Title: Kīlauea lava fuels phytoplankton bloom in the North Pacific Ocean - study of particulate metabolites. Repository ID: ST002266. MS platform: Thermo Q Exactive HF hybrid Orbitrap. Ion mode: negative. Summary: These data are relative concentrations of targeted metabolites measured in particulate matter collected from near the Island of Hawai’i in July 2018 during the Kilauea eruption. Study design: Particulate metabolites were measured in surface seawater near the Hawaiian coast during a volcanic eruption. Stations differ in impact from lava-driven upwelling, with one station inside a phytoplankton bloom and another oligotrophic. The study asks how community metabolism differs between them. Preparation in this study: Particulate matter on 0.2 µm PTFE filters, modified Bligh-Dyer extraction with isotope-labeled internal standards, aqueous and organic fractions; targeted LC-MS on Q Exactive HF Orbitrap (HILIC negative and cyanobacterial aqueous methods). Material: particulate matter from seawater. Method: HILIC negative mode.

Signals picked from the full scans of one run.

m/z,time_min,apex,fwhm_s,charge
246.0576,3.50,7.7e4,8,-
129.0911,3.51,8.0e4,10,-
98.0236,3.51,7.9e4,15,-
411.0904,3.51,6.3e4,14,-
133.9909,3.53,3.1e5,14,-
60.8695,3.53,3.1e5,5,-
201.1242,3.53,1.8e5,20,-
88.0029,3.53,7.5e4,5,-
60.9669,3.54,1.5e5,23,-
60.9739,3.54,1.1e5,21,-
325.1847,3.54,6.4e4,13,-
206.0465,3.56,1.2e5,44,-
60.9797,3.56,1.1e5,12,-
154.9923,3.57,1.1e5,15,-
99.0077,3.57,9.9e4,23,-
227.7542,3.61,1.2e5,13,-
192.9110,3.61,8.8e4,21,-
281.2489,3.65,1.4e5,17,-
117.0910,3.65,7.8e4,26,-
118.9258,3.65,7.1e4,11,-
238.8700,3.65,5.2e4,10,-
134.0463,3.67,2.9e5,27,-
562.8747,3.67,9.3e4,25,-
96.9838,3.67,9.1e4,12,-
148.1124,3.67,7.6e4,10,-
239.1068,3.67,5.6e4,10,-
231.1348,3.68,1.1e5,34,-
212.9374,3.68,5.8e4,9,-
196.9034,3.68,4.9e4,8,-
60.9740,3.70,1.2e5,9,-
61.0170,3.73,2.1e5,12,-
240.8710,3.73,8.9e4,11,-
250.1453,3.73,5.7e4,4,-
61.0270,3.75,1.9e5,34,-
210.9316,3.75,9.1e4,24,-
61.0094,3.76,1.3e5,16,-
72.9919,3.76,1.0e5,25,-
226.1085,3.76,7.4e4,8,-
117.0183,3.76,5.5e4,15,-
284.2681,3.78,3.1e5,261,-
60.9670,3.78,2.2e5,4,-
60.9570,3.78,1.7e5,8,-
233.1546,3.78,6.2e4,7,-
107.0352,3.79,9.6e4,8,-
212.8726,3.79,7.7e4,8,-
124.9904,3.79,5.7e4,20,-
129.9443,3.81,6.5e4,10,-
93.0447,3.82,3.3e5,19,-
111.0189,3.82,2.5e5,24,-
61.0033,3.82,2.3e5,8,-
171.0657,3.82,7.2e4,16,-
132.8670,3.82,5.1e4,14,-
187.1083,3.84,1.9e5,23,-
98.0236,3.86,7.1e4,6,-
411.0905,3.87,9.8e4,26,-
258.1465,3.87,6.8e4,7,-
206.1631,3.87,5.8e4,8,-
93.0447,3.90,2.9e5,7,-
336.3279,3.90,2.1e5,37,-
61.0060,3.92,7.8e4,10,-
167.0534,3.92,7.2e4,7,-
60.8694,3.93,3.2e5,9,-
240.8708,3.95,1.1e5,5,-
311.1694,3.95,9.2e4,57,-
211.2815,3.95,7.8e4,5,-
246.0576,3.97,1.1e5,23,-
140.9646,3.97,5.6e4,12,-
61.0094,3.98,1.0e5,9,-
117.0184,3.98,8.3e4,13,-
87.0076,3.98,7.7e4,22,-
192.9129,4.00,1.4e5,10,-
96.9837,4.00,1.2e5,33,-
156.9433,4.00,1.0e5,14,-
128.0344,4.00,6.1e4,15,-
60.9790,4.01,9.3e4,4,-
93.0447,4.03,2.6e5,8,-
61.0030,4.03,1.8e5,13,-
194.9103,4.03,8.8e4,11,-
277.0104,4.04,1.2e5,11,-
274.0939,4.06,1.1e5,22,-
174.9541,4.06,1.1e5,27,-
377.1428,4.07,1.4e5,155,-
366.0359,4.07,8.2e4,38,-
249.0982,4.07,7.9e4,16,-
107.0352,4.09,1.6e5,5,-
98.0237,4.09,9.3e4,26,-
250.1452,4.09,8.7e4,24,-
211.2816,4.09,5.9e4,4,-
61.0102,4.11,8.8e4,5,-
61.0093,4.14,9.1e4,9,-
87.0076,4.14,5.3e4,9,-
112.9705,4.15,1.9e5,12,-
233.1546,4.15,5.7e4,8,-
60.8694,4.17,2.6e5,13,-
165.0187,4.17,5.0e4,7,-
79.9562,4.18,1.4e5,15,-
348.8699,4.18,1.1e5,50,-
95.9512,4.20,2.1e5,11,-
227.7528,4.20,1.0e5,15,-
256.2365,4.21,3.0e5,265,-
